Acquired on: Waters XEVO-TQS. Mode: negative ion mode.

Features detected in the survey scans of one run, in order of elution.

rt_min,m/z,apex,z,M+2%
9.38,161.922,5.6e6,-,-
9.38,160.129,5.4e6,-,-
9.38,147.322,5.3e6,-,-
9.38,230.568,4.9e6,-,-
9.38,160.193,4.6e6,-,-
9.38,161.794,4.5e6,-,-
9.38,161.986,4.2e6,-,-
9.38,240.878,4.2e6,-,-
9.38,159.361,4.1e6,-,-
9.38,257.910,4.0e6,-,-
9.38,257.846,4.0e6,-,-
9.38,160.257,3.9e6,-,-
9.38,231.081,3.3e6,-,-
9.38,230.760,3.3e6,-,-
9.38,240.558,2.8e6,-,-
9.38,230.376,2.7e6,-,-
9.38,240.622,2.3e6,-,-
9.41,174.474,9.3e6,-,-
9.41,159.681,7.2e6,-,-
9.41,159.937,7.1e6,-,-
9.41,232.553,6.9e6,-,-
9.41,159.617,6.9e6,-,-
9.41,160.001,6.6e6,-,-
9.41,230.824,3.8e6,-,-
9.41,161.538,3.3e6,-,-
9.45,234.602,8.0e6,-,-
9.45,232.874,7.8e6,-,-
9.45,232.361,7.7e6,-,-
9.45,234.859,7.6e6,-,-
9.45,234.538,7.3e6,-,-
9.45,234.795,7.2e6,-,-
9.45,232.617,6.6e6,-,-
9.45,234.474,5.8e6,-,-
9.45,230.953,4.3e6,-,-
9.45,230.888,4.1e6,-,-
9.45,236.780,3.6e6,-,-
9.45,232.233,3.2e6,-,-
9.45,236.844,3.0e6,-,-
9.45,236.587,2.7e6,-,-
9.45,236.523,1.8e6,-,-
9.48,61.891,5.6e6,-,-
9.52,61.571,2.8e6,-,-
9.55,62.019,4.4e6,-,-
9.55,238.701,1.5e6,-,-
9.58,61.763,3.5e6,-,-
9.58,238.957,2.6e6,-,-
9.58,283.203,1.5e6,-,-
9.86,191.187,2.1e6,-,-
9.86,61.186,1.6e6,-,-
